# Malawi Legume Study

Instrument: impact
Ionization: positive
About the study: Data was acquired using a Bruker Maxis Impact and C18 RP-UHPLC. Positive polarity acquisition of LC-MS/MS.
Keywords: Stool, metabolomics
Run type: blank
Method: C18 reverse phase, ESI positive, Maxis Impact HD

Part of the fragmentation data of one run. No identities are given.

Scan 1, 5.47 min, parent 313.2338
313.233	100
311.270	6
303.191	5
292.957	10
285.272	4
277.148	4
275.908	5
272.882	10
266.916	6
265.246	5
261.912	9
247.243	6
228.912	5
221.186	5
220.101	7
211.097	8
205.188	5
201.003	4
200.971	8
174.897	4
158.934	4
158.864	4
150.064	6
149.057	56
139.145	6
135.091	6
109.062	6
81.053	5

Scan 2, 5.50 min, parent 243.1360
243.135	100
234.841	5
226.184	5
221.035	10
209.016	7
205.192	5
186.110	6
176.117	8
163.116	6
162.967	7
158.009	8
157.012	6
137.060	8
123.033	9
122.106	5
116.000	8

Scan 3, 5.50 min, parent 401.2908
401.286	100
399.318	17
399.191	6
399.071	7
391.039	8
387.021	6
371.859	11
357.007	8
355.900	7
347.990	8
340.045	11
337.869	6
332.335	5
330.998	8
325.148	6
313.209	5
292.939	6
289.113	7
285.972	8
247.087	6
246.883	7
204.108	8
195.017	7
136.957	6
136.008	7

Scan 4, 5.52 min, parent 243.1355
243.136	100
237.075	6
234.731	6
234.068	3
229.078	5
226.215	4
217.021	3
215.059	4
200.038	5
196.014	3
189.010	4

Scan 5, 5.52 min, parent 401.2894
401.289	100
399.321	6
399.238	9
388.284	5
381.943	10
366.997	8
357.047	8
341.987	9
340.218	7
338.826	6
332.939	7
331.090	5
326.901	6
313.136	6
280.110	8
264.271	15
259.913	6
242.947	7
234.930	5
233.069	6
215.011	10
207.914	7
195.020	6
162.945	6
149.981	7
149.064	6
146.929	6
129.129	6

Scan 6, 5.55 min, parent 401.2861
401.287	100
399.303	9
399.226	7
399.077	4
386.435	5
378.001	4
376.999	4
373.870	5
359.178	4
358.992	5
357.991	3
353.023	4
339.047	9
331.926	5
320.158	3
312.791	4
301.158	3
278.121	3
274.937	3
269.961	4
269.112	7
218.969	3
204.105	4
175.075	4
166.094	5
150.895	4
123.008	3
115.959	5

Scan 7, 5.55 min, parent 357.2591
357.263	100
355.283	10
341.747	7
341.244	6
339.241	7
335.975	9
333.793	10
318.897	8
317.952	6
311.943	7
298.058	8
295.940	14
291.015	6
288.925	7
282.945	13
281.247	7
266.891	6
263.232	7
262.117	8
222.829	8
162.944	9
95.084	10

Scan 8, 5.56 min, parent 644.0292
641.279	61
615.483	67
611.224	58
609.062	76
602.090	55
582.281	67
578.993	64
532.471	61
485.107	55
450.013	55
405.255	52
327.329	85
296.950	85
292.999	79
287.987	70
286.986	70
281.148	67
264.978	55
264.294	64
252.920	70
251.197	52
190.991	67
189.062	100
177.116	70
172.046	82
162.977	58
129.031	79
97.025	91

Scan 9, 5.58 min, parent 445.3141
445.315	100
443.345	6
443.175	6
442.162	5
437.181	6
423.183	8
407.050	6
396.895	7
395.120	8
387.163	6
383.133	6
377.303	7
359.033	6
347.920	7
331.207	11
319.159	6
288.073	8
287.908	13
284.974	8
267.939	7
244.868	7
233.955	7
230.093	10
219.011	6
189.035	6
162.005	8
141.022	10
110.068	7

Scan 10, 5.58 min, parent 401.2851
401.288	100
399.313	7
399.071	5
383.806	8
381.200	5
379.062	5
377.946	8
376.993	9
374.029	7
368.020	5
354.217	5
353.038	8
341.274	6
335.983	10
224.890	5
192.100	10
180.086	8
179.005	6
163.075	7
144.994	6
141.992	11
133.973	8
128.961	10
115.959	8
86.992	6

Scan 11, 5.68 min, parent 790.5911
790.582	83
788.697	23
774.585	19
766.994	18
754.086	24
721.904	19
672.917	19
661.266	17
594.760	17
573.010	25
557.983	18
548.394	24
540.010	21
479.287	22
465.018	25
416.037	19
393.933	20
300.982	17
300.830	19
257.115	20
242.896	19
228.011	22
189.031	21
184.069	100
183.029	32
131.067	17
117.087	42
103.079	20

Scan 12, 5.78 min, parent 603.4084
603.406	57
593.001	5
584.309	7
584.033	6
583.317	8
583.131	5
572.135	6
565.301	11
542.160	6
533.684	6
496.905	7
463.533	5
359.077	8
357.913	6
350.037	5
348.135	7
343.311	12
342.310	20
341.307	100
337.003	5
335.081	10
313.924	6
312.937	6
308.875	6
295.049	7
213.009	6
173.019	5
155.010	12

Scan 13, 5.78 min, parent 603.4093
603.412	50
600.356	7
584.332	11
583.330	11
565.311	7
554.193	5
550.900	4
537.001	6
514.294	5
460.975	6
451.851	5
429.330	7
421.268	4
343.318	11
342.310	25
341.309	100
341.215	5
340.352	4
335.071	5
262.041	4
261.138	4
236.237	6
236.050	6
215.022	4
203.141	5
164.020	4
155.012	15
151.007	5

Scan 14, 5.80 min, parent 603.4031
603.399	31
601.353	8
600.312	10
589.485	6
585.246	8
583.327	51
583.216	7
549.217	7
535.183	11
532.976	8
516.308	13
464.176	6
433.022	7
351.004	10
342.844	8
342.313	25
342.270	6
341.303	100
341.263	14
331.092	6
286.286	10
272.847	10
220.020	6
155.016	10
107.029	8
97.988	8
97.081	8
95.052	7

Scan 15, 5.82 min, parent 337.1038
337.102	100
330.742	5
327.018	5
326.096	4
314.724	5
313.199	3
289.881	3
286.108	3
285.033	8
283.938	4
278.993	5
277.227	5
276.933	3
271.100	5
260.956	5
257.080	5
249.028	4
248.004	4
245.112	5
231.955	5
217.047	3
212.990	3
207.088	4
205.894	3
205.026	5
181.986	5
169.132	3
151.110	5

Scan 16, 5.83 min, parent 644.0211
633.123	28
620.502	26
619.850	33
619.045	24
615.781	25
589.383	41
581.048	28
563.190	24
562.455	25
557.244	31
547.987	29
537.789	27
530.384	25
515.484	27
487.830	25
465.232	42
459.082	26
389.019	23
362.868	29
360.435	23
341.304	23
317.064	100
227.940	25
221.955	26
183.956	29
173.015	24
151.055	39
99.987	29

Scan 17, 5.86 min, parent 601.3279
591.993	6
591.502	14
584.335	6
583.321	11
582.556	9
549.103	8
518.317	6
499.026	8
473.125	7
429.318	7
386.877	8
385.130	9
372.006	7
368.171	7
342.305	17
342.269	7
341.304	100
339.300	7
336.774	7
335.752	7
335.075	13
317.066	7
297.293	8
285.276	6
267.262	6
176.972	7
155.012	8
138.030	7

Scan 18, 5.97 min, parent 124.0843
124.085	100
118.032	6
99.947	6
90.949	6
84.958	20
83.058	7

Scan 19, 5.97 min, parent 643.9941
629.329	48
611.010	48
610.027	43
603.993	46
603.481	38
579.187	44
576.480	38
576.236	36
554.792	36
553.151	38
550.860	30
532.782	30
527.910	49
520.830	43
407.121	38
322.097	44
317.068	97
299.057	36
287.059	44
243.020	77
207.002	100
206.050	38
195.006	30
173.024	100
164.985	38
160.029	36
127.041	77
109.031	30

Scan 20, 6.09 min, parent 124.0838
124.087	100
124.042	15
123.936	4
123.092	10
123.070	7

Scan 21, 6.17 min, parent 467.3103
467.313	100
464.304	10
450.453	12
383.184	6
372.812	7
364.979	11
333.182	8
328.274	8
307.902	8
281.136	11
277.143	8
276.006	9
247.258	9
242.828	7
213.016	9
211.966	9
197.017	6
196.047	10
194.085	9
178.995	7
177.076	5
149.014	9
140.067	5
99.984	7
97.083	9

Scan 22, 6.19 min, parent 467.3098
467.308	100
465.307	6
464.806	8
464.297	12
439.869	11
428.254	10
427.330	7
423.346	8
419.172	8
406.087	6
369.291	6
368.021	7
351.130	8
337.171	6
336.907	14
333.328	7
324.174	9
323.073	6
323.010	8
314.345	7
312.312	8
305.866	6
291.212	6
268.815	9
234.123	6
226.113	6
194.042	6
119.030	7

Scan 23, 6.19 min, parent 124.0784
124.086	100
123.877	7
123.090	14
123.057	6

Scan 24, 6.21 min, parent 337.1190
335.222	57
334.087	87
308.713	100
297.963	87
277.889	53
275.120	60
261.034	67
248.150	87
242.918	83
231.767	70
228.950	87
159.009	67

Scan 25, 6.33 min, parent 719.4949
719.495	100
678.439	10
673.669	7
664.726	6
639.240	6
617.935	6
580.762	7
578.939	9
568.990	6
553.122	8
541.202	8
518.016	9
512.855	6
468.829	6
427.275	12
409.113	9
372.160	9
360.864	7
327.945	7
323.136	7
284.292	7
282.275	9
207.945	8
184.073	6
168.083	6
142.130	9
107.969	9
100.099	7

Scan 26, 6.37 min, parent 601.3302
583.326	39
583.270	6
577.025	6
576.882	8
565.327	11
558.031	7
551.975	7
494.181	7
484.765	6
429.476	7
429.334	7
420.155	8
399.295	9
359.237	9
343.032	10
342.307	11
341.304	100
340.298	7
339.288	13
335.074	6
329.842	6
295.218	7
288.963	6
270.942	9
268.139	8
261.039	8
220.044	9
173.016	6

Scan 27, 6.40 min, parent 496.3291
496.336	100
494.355	13
494.281	6
493.801	7
493.318	6
476.350	7
453.354	5
453.250	8
446.074	6
445.989	6
418.949	5
393.234	5
377.058	7
362.918	6
313.941	6
313.277	12
284.291	6
280.301	6
266.260	4
260.878	5
255.173	6
184.070	11
177.149	4
149.006	5
117.096	7
106.057	9
104.106	5
87.041	8

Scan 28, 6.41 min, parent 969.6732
969.683	100
930.450	5
930.087	7
921.919	8
911.578	5
905.501	7
903.005	8
896.257	6
893.124	8
890.313	6
879.304	6
873.778	5
864.771	9
853.739	6
839.869	6
832.506	5
795.282	8
787.047	7
758.633	7
716.019	6
671.329	5
580.966	7
505.830	5
336.153	8
322.985	6
320.966	5
302.967	7
251.993	5

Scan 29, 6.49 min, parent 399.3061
399.308	100
397.155	5
388.031	6
387.009	6
385.398	8
380.866	5
376.011	5
359.950	5
341.257	6
337.218	7
307.950	11
299.152	4
209.017	5
155.979	5
152.934	4
134.922	5

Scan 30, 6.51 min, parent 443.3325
443.331	100
441.244	6
440.369	5
436.015	8
419.914	6
405.262	10
384.978	8
345.196	5
318.900	5
294.868	6
279.279	8
262.972	8
262.930	8
253.064	8
168.955	6
164.932	4
162.112	7
137.053	11
127.052	6
80.947	13

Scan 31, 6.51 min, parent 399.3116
399.309	100
396.970	4
387.994	6
382.235	6
357.160	5
340.865	6
340.234	7
319.263	5
295.031	8
264.276	6
257.247	5
214.913	7
194.975	6
183.120	4
136.048	5
133.971	9
115.966	7
108.084	10
85.029	6
74.940	5

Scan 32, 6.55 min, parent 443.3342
443.336	100
441.044	4
434.739	5
423.363	7
420.985	5
417.283	6
409.801	9
408.958	6
405.017	8
390.803	5
382.864	5
374.228	6
333.213	8
332.870	5
324.902	6
317.204	5
312.993	5
288.923	5
287.814	5
263.161	5
243.106	7
237.245	7
185.019	6
175.984	5
168.019	4
135.043	7
117.088	5
80.947	11

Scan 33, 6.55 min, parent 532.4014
529.366	62
525.804	59
499.008	50
496.337	62
494.515	100
493.708	97
492.249	74
490.131	71
479.840	68
468.985	53
454.980	62
449.528	65
429.259	76
386.080	76
378.884	88
367.020	85
327.264	50
324.328	59
262.926	71
201.900	62
131.032	56

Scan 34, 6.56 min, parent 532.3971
532.395	100
509.029	31
488.062	21
487.736	21
479.238	25
476.241	31
453.122	29
441.089	24
401.126	27
392.476	43
383.070	35
363.194	23
359.407	28
352.317	39
341.231	21
330.883	28
322.891	24
295.704	27
288.919	31
285.069	21
269.936	28
265.169	24
261.130	21
252.887	27
215.000	27
194.998	24
149.063	23
149.036	35

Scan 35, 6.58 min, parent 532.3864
530.813	42
523.631	49
488.906	40
479.346	67
473.300	42
471.991	51
463.245	100
411.786	49
391.816	38
356.841	53
354.984	42
332.714	49
324.921	38
262.926	36
255.855	58
205.083	76
195.118	53
191.076	53
142.059	89
136.886	49
118.058	47

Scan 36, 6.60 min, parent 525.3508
525.354	100
523.595	7
509.410	19
506.380	11
505.057	10
458.963	10
444.104	9
421.266	9
411.164	8
355.332	10
354.305	7
342.318	14
341.309	54
339.291	15
337.204	7
283.186	9
255.057	9
244.172	9
222.898	7
215.149	7
201.037	11
195.124	7
184.078	8
164.935	9
156.077	9
133.090	8
131.071	11
104.106	20

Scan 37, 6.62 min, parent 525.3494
525.354	100
523.360	6
523.292	5
522.191	4
510.413	9
510.315	5
509.437	5
509.398	6
505.290	5
500.782	6
475.120	5
409.863	4
355.294	5
342.305	10
341.307	22
340.293	6
339.285	13
300.891	6
280.946	11
260.061	5
256.121	6
239.140	6
232.898	5
155.009	6
123.116	6
119.079	6
104.106	13
103.051	5

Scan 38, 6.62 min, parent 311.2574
309.323	69
309.205	39
309.124	39
297.697	43
265.258	100
263.204	35
247.242	33
242.939	37
214.038	47
205.098	43
196.867	51
152.997	35
135.116	86
132.991	43

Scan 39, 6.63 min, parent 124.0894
124.087	100
124.023	6
123.089	20

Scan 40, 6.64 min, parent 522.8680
520.287	52
516.861	61
509.397	56
502.999	44
492.942	67
416.963	83
389.259	44
354.321	46
340.295	74
339.420	44
339.302	59
304.032	43
300.996	52
255.059	48
239.060	61
209.101	50
184.071	87
181.093	41
175.120	41
157.104	52
151.866	44
121.101	43
115.964	48
115.077	44
106.048	41
99.079	54
98.986	46
88.039	100

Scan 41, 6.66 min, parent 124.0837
124.087	100
100.953	3
84.959	3
83.060	7

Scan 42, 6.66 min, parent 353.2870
351.170	40
345.212	44
331.296	100
313.238	51
289.136	42
265.134	56
249.073	44
242.138	40
194.026	49
185.072	67
184.076	89
135.089	53
119.021	56
100.118	47

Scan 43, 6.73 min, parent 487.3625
487.363	100
485.310	10
455.229	10
446.977	6
443.140	9
441.157	6
440.880	6
425.101	6
416.091	7
385.889	10
379.210	7
375.213	6
373.161	7
314.280	5
313.279	6
299.250	6
288.924	6
249.823	10
248.209	7
244.882	5
244.242	6

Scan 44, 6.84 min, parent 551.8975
550.334	35
523.271	45
511.004	59
473.783	45
455.288	47
430.296	41
418.201	41
352.035	35
346.881	47
341.238	35
327.945	31
322.161	65
314.192	35
300.790	33
281.140	67
278.159	43
265.271	45
234.176	45
233.157	35
215.158	100
214.186	47
211.052	67
204.924	49
186.124	45
175.139	94
125.005	55
123.038	43
82.034	57

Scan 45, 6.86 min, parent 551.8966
549.318	41
549.078	37
533.306	39
507.017	80
494.278	63
469.158	72
405.834	54
402.118	46
390.346	48
371.208	41
361.109	100
359.249	61
327.245	59
298.336	52
295.294	46
291.721	57
291.001	46
273.193	98
264.150	35
224.081	61
208.003	61
197.987	52
182.016	39
175.123	41
117.091	96
81.031	91

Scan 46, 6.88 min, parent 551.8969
550.389	41
549.326	37
537.054	41
536.089	73
534.335	59
513.978	45
488.889	59
447.299	39
434.781	41
403.248	41
369.337	41
361.251	53
349.266	39
349.058	39
341.977	49
313.309	47
302.203	63
278.261	53
238.280	39
233.178	69
226.945	57
221.110	37
215.143	43
195.175	53
186.116	67
184.073	100
117.094	98
80.945	73

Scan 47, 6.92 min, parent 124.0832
124.087	100
116.971	3
83.062	3

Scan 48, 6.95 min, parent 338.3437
334.874	84
322.320	53
294.175	59
289.322	78
271.155	100
255.105	53
248.113	53
212.200	56
184.073	88
183.980	69
161.017	63
153.123	84
100.113	53

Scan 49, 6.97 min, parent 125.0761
120.980	100
90.002	81
84.961	56
84.044	87

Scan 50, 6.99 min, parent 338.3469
336.148	67
321.317	51
310.776	76
303.298	42
301.070	44
296.307	71
286.987	71
283.277	53
268.257	36
253.207	44
239.237	67
220.206	44
212.069	51
201.025	73
198.181	56
196.978	40
190.949	76
170.154	64
166.099	49
142.125	58
137.128	38
132.983	51
126.028	53
111.117	73
111.044	44
100.076	49
97.102	100

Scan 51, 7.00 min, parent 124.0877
124.086	100
82.063	6
